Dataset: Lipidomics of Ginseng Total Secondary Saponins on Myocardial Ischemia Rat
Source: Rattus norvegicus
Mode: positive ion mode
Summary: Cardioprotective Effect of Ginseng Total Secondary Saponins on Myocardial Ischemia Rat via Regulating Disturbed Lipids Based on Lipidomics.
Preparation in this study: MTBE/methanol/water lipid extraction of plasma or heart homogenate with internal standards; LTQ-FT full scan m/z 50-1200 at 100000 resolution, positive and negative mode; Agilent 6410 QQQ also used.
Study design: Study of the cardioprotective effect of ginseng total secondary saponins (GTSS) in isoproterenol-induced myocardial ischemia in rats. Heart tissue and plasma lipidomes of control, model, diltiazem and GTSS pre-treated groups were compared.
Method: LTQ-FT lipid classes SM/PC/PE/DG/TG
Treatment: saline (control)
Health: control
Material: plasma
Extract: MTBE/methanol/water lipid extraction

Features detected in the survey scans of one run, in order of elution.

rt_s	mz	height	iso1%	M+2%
1197	808.584	2.9e3	-	-
1201	815.491	2.4e3	-	-
1202	475.325	3.6e3	-	-
1202	429.240	2.7e3	-	-
1208	1042.976	3.6e3	-	-
1209	783.573	4.1e3	-	-
1222	794.603	2.8e3	-	-
1228	876.804	3.8e3	-	-
1231	589.413	2.7e3	-	-
1232	898.788	3.1e3	-	-
1233	1004.959	2.9e3	-	-
1233	894.755	2.6e3	-	-
1238	815.492	3.1e3	-	-
1240	787.604	3.0e3	-	-
1243	804.546	3.9e3	-	-
1244	426.218	3.5e3	-	-
1245	454.293	2.5e3	-	-
1248	429.240	3.3e3	-	-
1254	806.569	3.5e3	-	-
1258	810.625	2.8e3	-	-
1262	787.604	3.9e3	-	-
1264	1045.995	3.9e3	-	-
1265	1044.990	3.0e3	-	-
1271	848.769	2.8e3	-	-
1272	810.626	3.2e3	-	-
1280	475.325	3.1e3	-	-
1281	898.786	3.5e3	-	-
1282	454.293	3.2e3	-	-
1283	429.240	3.3e3	-	-
1283	815.491	2.7e3	-	-
1284	876.802	2.8e3	-	-
1286	594.159	2.2e3	-	-
1292	426.218	2.9e3	-	-
1292	897.772	2.3e3	-	-
1293	429.240	2.8e3	-	-
1301	810.625	2.2e3	-	-
1308	447.344	2.4e3	-	-
1312	894.754	3.5e3	-	-
1315	876.803	3.7e3	-	-
1315	834.601	2.8e3	-	-
